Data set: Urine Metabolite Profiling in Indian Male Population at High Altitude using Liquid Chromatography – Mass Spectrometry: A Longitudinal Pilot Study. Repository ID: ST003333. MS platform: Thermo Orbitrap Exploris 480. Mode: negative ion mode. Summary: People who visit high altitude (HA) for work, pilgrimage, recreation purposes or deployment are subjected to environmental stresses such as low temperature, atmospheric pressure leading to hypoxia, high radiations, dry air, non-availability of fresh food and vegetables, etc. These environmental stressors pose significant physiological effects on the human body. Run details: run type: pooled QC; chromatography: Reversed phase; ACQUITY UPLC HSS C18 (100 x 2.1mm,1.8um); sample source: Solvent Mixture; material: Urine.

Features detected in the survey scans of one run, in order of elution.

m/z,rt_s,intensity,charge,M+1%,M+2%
196.0720,164,3.7e6,1,13,8
145.0501,164,2.1e6,-,-,-
203.0011,165,1.3e7,1,8,-
197.8071,165,1.2e7,-,-,-
168.0295,165,4.9e6,-,-,-
516.1020,165,3.9e6,1,27,-
129.0190,165,3.6e6,-,-,-
247.0747,165,2.2e6,1,20,-
383.0075,165,2.0e6,1,22,-
161.0449,166,1.0e7,-,-,-
332.0754,166,9.7e6,1,10,32
342.0815,166,5.2e6,1,15,-
518.0444,166,3.4e6,1,14,-
288.1077,166,3.3e6,1,13,-
394.0657,166,2.4e6,-,-,-
249.0969,166,2.0e6,-,-,-
208.9575,167,4.6e6,-,-,-
242.0660,167,2.5e6,-,-,-
126.0306,168,9.9e6,-,-,-
283.0672,168,4.1e6,-,-,-
543.1128,168,3.0e6,1,19,-
275.0696,168,2.5e6,1,18,-
166.0502,169,1.5e7,1,9,-
168.0295,169,1.4e7,-,-,-
161.0449,169,1.2e7,1,8,-
382.0151,169,6.7e6,1,24,-
493.0208,169,5.3e6,1,17,-
260.0765,169,3.2e6,1,11,-
325.9633,169,2.2e6,-,-,-
515.0026,169,2.0e6,-,-,-
545.0554,169,1.9e6,1,33,-
248.9699,170,1.3e7,1,9,5
293.0534,170,6.4e6,1,11,34
303.0821,170,5.1e6,1,15,-
412.0551,170,3.5e6,-,-,-
173.0448,170,3.5e6,-,-,-
230.0119,170,2.9e6,-,-,-
247.0063,170,2.5e6,-,-,-
290.0870,171,2.3e6,-,-,-
206.9761,172,1.6e7,-,-,-
198.0400,172,4.5e6,-,-,-
154.9980,172,2.1e6,-,-,-
151.0607,173,5.0e6,1,9,-
173.0812,173,4.7e6,1,11,-
204.9737,173,4.6e6,-,-,-
144.0661,173,3.5e6,-,-,-
289.9964,173,1.9e6,-,-,-
204.9854,174,5.4e6,-,-,-
234.9908,174,2.2e6,-,-,-
125.0241,175,1.1e7,1,7,-
128.0350,176,1.5e7,-,-,-
126.0305,176,9.6e6,-,-,-
456.0257,176,4.9e6,1,17,-
410.9680,176,3.7e6,-,-,-
432.9498,176,3.4e6,-,-,-
284.9368,176,3.1e6,-,-,-
255.0434,176,2.1e6,-,-,-
777.1090,176,2.1e6,-,-,-
167.0455,177,1.6e7,1,9,-
168.0295,177,8.5e6,-,-,-
205.9800,177,5.2e6,-,-,-
111.0085,177,4.4e6,-,-,-
123.0561,177,3.3e6,-,-,-
571.1216,177,3.2e6,1,22,-
154.9980,177,2.3e6,-,-,-
123.0085,177,2.2e6,-,-,-
197.8071,178,1.4e7,-,-,-
731.2754,178,3.3e6,-,-,-
336.0712,179,4.1e6,1,20,-
314.0505,179,3.4e6,-,-,-
521.1391,179,2.0e6,1,27,-
433.1332,179,1.9e6,1,19,-
401.1104,180,6.4e6,-,-,-
262.0744,180,6.1e6,1,12,-
340.0659,180,6.0e6,1,16,-
342.0815,180,4.3e6,1,19,-
249.0063,180,3.8e6,1,8,-
149.0715,180,2.6e6,-,-,-
124.0400,181,2.5e6,-,-,-
151.0606,182,4.5e6,-,-,-
159.0656,182,3.5e6,1,11,-
175.0605,183,7.2e6,1,9,-
463.1009,183,6.4e6,-,-,-
145.0501,183,2.4e6,-,-,-
322.0685,183,2.2e6,-,-,-
274.9856,183,2.0e6,-,-,-
403.1074,183,1.9e6,-,-,-
575.1971,184,3.2e6,1,33,-
232.9751,184,2.9e6,-,-,-
128.0350,184,1.4e7,-,-,-
195.8100,184,1.1e7,1,3,-
203.0012,184,2.4e6,-,-,-
497.1757,184,2.3e6,1,26,-
145.0501,185,3.5e6,-,-,-
198.0764,185,2.3e6,-,-,-
165.0663,185,2.1e6,-,-,-
119.0347,186,1.4e7,-,-,-
243.9911,186,6.6e6,1,9,6
267.0724,186,2.0e6,-,-,-
117.0554,187,1.5e7,1,5,-
195.8100,187,1.3e7,1,3,3
125.0241,187,3.4e6,-,-,-
113.0241,187,3.2e6,-,-,-
599.1165,187,2.3e6,1,36,-
254.9570,189,2.5e6,-,-,-
149.0464,190,8.6e6,1,7,-
281.0879,190,7.0e6,1,11,-
510.0914,190,6.6e6,1,24,-
461.9787,190,6.0e6,1,13,12
515.0703,190,3.6e6,1,24,-
466.9575,190,3.0e6,-,-,-
483.9605,190,2.8e6,1,17,-
296.0989,190,2.3e6,-,-,-
197.8071,191,1.5e7,1,4,-
307.9528,191,3.0e6,-,-,-
583.1506,191,2.6e6,1,26,-
260.0223,192,3.2e6,1,9,-
148.0397,192,2.1e6,-,-,-
439.0433,192,2.0e6,1,23,-
230.9958,193,4.9e6,1,9,5
211.0828,193,2.3e6,-,-,-
166.0502,194,3.5e6,-,-,-
210.0398,195,9.9e6,1,11,-
126.0305,195,8.4e6,-,-,-
498.0626,195,3.2e6,1,26,-
477.0623,195,2.9e6,1,26,-
317.0500,196,8.6e6,-,-,-
571.1216,196,5.3e6,1,24,-
261.0063,196,2.8e6,-,-,-
295.0923,196,2.6e6,-,-,-
480.1061,196,2.5e6,1,25,-
291.0409,196,2.0e6,-,-,-
293.0866,197,8.4e6,1,11,-
274.0015,197,4.5e6,1,10,-
162.0223,197,3.6e6,-,-,-
286.0556,197,3.4e6,1,13,-
175.0241,197,2.1e6,-,-,-
128.0349,198,1.3e7,-,-,-
539.1253,198,8.4e6,1,23,7
367.0259,198,2.2e6,1,16,-
276.0535,199,1.6e7,1,11,4
218.9959,199,1.5e7,1,9,3
338.0868,199,4.8e6,1,14,-
352.1134,199,4.7e6,-,-,-
153.0187,199,4.0e6,1,8,-
186.0400,199,3.5e6,-,-,-
142.0505,199,2.8e6,-,-,-
615.1476,199,2.3e6,1,34,-
202.0712,199,2.2e6,-,-,-
345.0811,200,1.7e7,1,16,-
131.0345,200,6.8e6,-,-,-
303.0709,200,4.5e6,1,17,-
162.0224,200,4.5e6,-,-,-
205.0709,200,4.1e6,1,12,-
357.0811,200,3.8e6,1,22,-
264.0900,200,3.6e6,1,11,-
152.0348,200,3.0e6,-,-,-
208.0640,201,3.4e6,-,-,-
500.0781,201,3.1e6,1,19,-
210.0255,201,2.3e6,-,-,-
203.0011,202,1.6e7,1,10,6
212.0014,202,4.7e6,1,14,-
197.8071,203,1.3e7,-,-,-
731.0977,203,7.8e6,1,33,-
507.0727,203,7.2e6,1,14,-
230.0028,203,6.8e6,-,-,-
263.0219,203,6.3e6,-,-,-
229.1185,203,4.6e6,-,-,-
248.9699,203,2.3e6,-,-,-
498.9869,203,2.1e6,-,-,-
158.0816,204,1.3e7,1,10,-
280.0121,205,3.8e6,-,-,-
327.9789,205,2.7e6,-,-,-
119.0347,206,1.1e7,1,8,-
107.0374,206,3.6e6,-,-,-
478.0574,206,2.4e6,-,-,-
814.1521,206,2.3e6,1,48,-
989.1562,206,1.9e6,-,-,-
758.1370,207,1.0e7,1,30,11
231.0115,207,9.8e6,-,-,-
574.0895,207,7.2e6,-,-,-
527.1180,207,6.9e6,1,22,-
220.0641,207,6.0e6,1,15,-
296.0989,207,4.4e6,-,-,-
957.1222,207,2.6e6,1,33,-
709.0767,207,2.5e6,-,-,-
714.0323,207,2.2e6,1,39,-
131.0346,208,1.4e7,1,10,-
231.0089,208,3.6e6,-,-,-
583.1327,208,2.7e6,1,25,-
162.8384,208,2.5e6,-,-,-
226.3904,208,2.3e6,-,-,-
188.9855,209,1.4e7,-,-,-
506.0887,209,1.2e7,1,21,9
230.0044,209,1.2e7,-,-,-
230.0216,209,5.3e6,-,-,-
737.1080,209,2.2e6,-,-,-
169.0135,209,2.0e6,-,-,-
483.0128,210,1.7e7,-,-,-
761.1005,210,3.8e6,1,38,-
181.0710,210,2.5e6,-,-,-
160.8414,210,2.4e6,-,-,-
530.0812,211,9.2e6,1,24,-
230.0178,211,8.4e6,-,-,-
299.0621,211,7.2e6,1,11,-
197.8071,212,9.6e6,-,-,-
218.9959,213,1.1e7,-,-,-
126.0305,213,9.0e6,-,-,-
625.1531,213,4.9e6,1,17,-
484.0164,213,3.1e6,-,-,-
359.0539,213,2.3e6,-,-,-
107.0374,213,2.2e6,-,-,-
394.1337,214,4.7e6,-,-,-
190.9813,215,6.9e6,-,-,-
515.1068,215,4.9e6,1,18,-
320.0642,215,4.5e6,-,-,-
133.0502,216,3.0e6,-,-,-
175.0605,216,2.8e6,-,-,-
329.0865,216,2.5e6,-,-,-
234.0431,216,2.1e6,-,-,-
516.0910,216,1.9e6,-,-,-
197.8071,217,1.5e7,-,-,-
259.1288,217,2.8e6,-,-,-
314.1346,217,2.3e6,-,-,-
153.0187,218,4.6e6,-,-,-
425.0643,218,2.8e6,-,-,-
181.0499,218,2.6e6,-,-,-
229.9760,218,2.4e6,-,-,-
650.1737,218,2.4e6,1,29,-
128.0349,220,1.2e7,-,-,-
642.1268,220,9.7e6,1,27,-
143.0345,220,7.6e6,-,-,-
873.1458,220,3.4e6,1,41,-
450.0151,220,2.0e6,-,-,-
354.0815,220,1.9e6,-,-,-
631.1107,221,2.8e6,-,-,-
181.0975,221,2.8e6,-,-,-
248.0588,221,2.1e6,-,-,-
417.1384,222,4.5e6,1,20,-
338.0868,222,3.5e6,1,21,-
664.1526,222,2.3e6,1,41,-
433.1333,223,8.1e6,1,25,-
341.0863,223,6.7e6,1,17,-
109.0293,224,1.4e7,1,7,-
303.0709,224,7.4e6,1,17,-
321.0814,224,4.3e6,1,16,-
652.1892,224,2.3e6,1,33,-
116.0714,225,5.3e6,-,-,-
437.2122,225,3.2e6,-,-,-
422.1731,225,2.2e6,-,-,-
254.0790,225,2.0e6,-,-,-
498.2072,226,6.2e6,1,23,-
142.0505,226,3.4e6,-,-,-
512.1863,226,2.8e6,-,-,-
117.0554,227,7.4e6,1,5,-
510.1166,227,4.6e6,1,29,-
499.1008,227,3.1e6,1,30,-
159.0769,227,2.2e6,-,-,-
529.1654,228,8.1e6,1,25,-
595.1757,228,5.0e6,1,28,-
145.0614,228,4.6e6,-,-,-
809.2703,228,3.2e6,1,43,-
273.0969,228,3.0e6,-,-,-
263.0584,228,2.1e6,-,-,-
377.0644,228,2.0e6,-,-,-
623.1704,229,9.7e6,1,26,-
475.1563,229,6.8e6,1,23,-
604.2352,229,3.0e6,-,-,-
507.1335,229,2.4e6,-,-,-
175.0241,230,4.7e6,-,-,-
275.1125,230,4.0e6,-,-,-
187.0605,230,3.7e6,-,-,-
245.1133,230,3.6e6,-,-,-
329.0801,230,3.1e6,1,19,-
539.1245,230,3.0e6,1,30,-
227.1028,230,2.7e6,-,-,-
230.9959,231,4.9e6,1,9,-
288.1441,231,4.6e6,-,-,-
145.0501,231,3.1e6,-,-,-
458.0807,231,2.6e6,-,-,-
125.0241,232,4.9e6,-,-,-
249.0064,232,3.4e6,-,-,-
632.2170,232,2.2e6,-,-,-
445.0969,232,2.2e6,1,26,-
217.0709,232,2.0e6,-,-,-
477.1229,233,9.8e6,1,20,-
483.1964,233,8.1e6,1,22,-
355.0879,233,4.8e6,-,-,-
231.0864,233,4.7e6,1,12,-
538.1181,233,2.6e6,-,-,-
377.1073,233,2.5e6,-,-,-
266.0693,233,2.3e6,-,-,-
273.1081,233,2.3e6,-,-,-
150.0555,234,7.9e6,-,-,-
308.0763,234,3.7e6,1,16,-
372.0919,234,3.6e6,-,-,-
293.0324,234,3.3e6,-,-,-
176.9856,234,2.9e6,-,-,-
164.0347,234,2.4e6,-,-,-
252.0034,234,2.0e6,-,-,-
389.0974,235,1.2e7,1,21,-
425.1912,235,7.9e6,1,23,-
411.0792,235,6.3e6,1,23,-
461.1675,235,6.2e6,1,22,34
189.0761,235,5.8e6,-,-,-
278.0692,235,3.6e6,-,-,-
252.0979,235,3.4e6,-,-,-
815.2960,235,3.3e6,-,-,-
196.0492,235,3.0e6,-,-,-
293.1495,235,2.8e6,-,-,-
210.0399,235,2.7e6,-,-,-
216.0868,235,2.1e6,-,-,-
245.0591,235,2.0e6,-,-,-
313.0916,236,7.8e6,1,13,-
782.2958,236,3.7e6,-,-,-
359.1556,236,3.0e6,-,-,-
286.0379,236,2.3e6,-,-,-
508.1075,236,2.0e6,-,-,-
587.2433,237,7.8e6,1,31,-
274.0920,237,5.2e6,-,-,-
149.0239,237,3.6e6,-,-,-
239.9961,237,3.1e6,-,-,-
573.1313,237,2.7e6,-,-,-
203.0011,237,2.7e6,-,-,-
194.0486,237,2.5e6,-,-,-
404.0275,237,2.2e6,-,-,-
336.0204,237,2.2e6,-,-,-
170.9674,237,2.0e6,-,-,-
554.1640,237,1.9e6,-,-,-
294.0641,238,8.4e6,1,9,-
318.0276,238,7.1e6,1,10,-
313.0553,238,7.1e6,1,18,-
113.0241,238,4.2e6,-,-,-
670.1599,238,3.4e6,1,35,-
735.1838,238,3.1e6,-,-,-
574.0850,238,3.0e6,1,21,-
454.0641,238,2.0e6,-,-,-
258.0067,239,1.2e7,1,10,-
327.0708,239,9.0e6,1,14,-
642.2491,239,8.4e6,1,27,-
175.0241,239,6.4e6,-,-,-
236.0779,239,5.4e6,-,-,-
277.0012,239,5.3e6,-,-,-
276.0900,239,2.5e6,-,-,-
137.0239,240,7.9e6,1,9,-
380.1195,240,5.1e6,-,-,-
417.1385,240,3.6e6,-,-,-
234.9907,240,3.4e6,-,-,-
172.9907,240,2.3e6,-,-,-
355.0880,241,8.8e6,-,-,-
246.0972,241,3.6e6,-,-,-
206.0450,241,3.6e6,-,-,-
730.2171,241,2.1e6,-,-,-
211.0827,242,8.8e6,1,13,-
189.0761,242,5.2e6,-,-,-
747.2324,242,4.1e6,-,-,-
291.1073,242,2.9e6,-,-,-
162.0224,242,2.3e6,-,-,-
259.0747,243,4.4e6,-,-,-
1153.4351,243,4.4e6,1,49,-
623.1262,243,3.7e6,-,-,-
395.0272,243,3.5e6,-,-,-
295.1287,243,2.4e6,-,-,-
288.1441,243,2.1e6,-,-,-
329.0865,243,2.1e6,-,-,-
315.0709,244,1.1e7,1,14,-
370.1127,244,4.9e6,1,17,-
435.1390,244,4.3e6,1,20,-
273.0968,244,3.2e6,-,-,-
374.1552,244,2.7e6,-,-,-
243.1227,244,2.6e6,-,-,-
346.0908,245,1.2e7,1,10,26
308.0763,245,9.4e6,1,15,-
304.0121,245,6.0e6,-,-,-
359.1556,245,2.4e6,-,-,-
245.1132,246,1.7e7,1,10,-
668.2032,246,1.2e7,-,-,-
371.0967,246,7.2e6,-,-,-
614.1924,246,6.2e6,1,35,-
531.2221,246,5.4e6,-,-,-
275.0219,246,4.4e6,1,12,-
333.0814,246,4.0e6,-,-,-
549.1915,246,3.3e6,1,31,-
351.1281,246,2.5e6,-,-,-
184.0608,246,2.1e6,-,-,-
236.0918,246,2.1e6,-,-,-
352.1021,246,1.9e6,-,-,-
419.1541,247,1.1e7,1,19,-
271.1288,247,1.0e7,1,13,-
619.0950,247,6.5e6,-,-,-
603.2020,247,4.9e6,-,-,-
665.1367,247,4.1e6,-,-,-
607.0949,247,3.4e6,-,-,-
607.1492,247,3.4e6,-,-,-
112.0514,247,3.4e6,-,-,-
445.0968,247,3.0e6,-,-,-
591.1001,247,2.4e6,-,-,-
257.1020,247,2.2e6,-,-,-
161.0812,248,6.1e6,-,-,-
455.0483,248,5.2e6,-,-,-
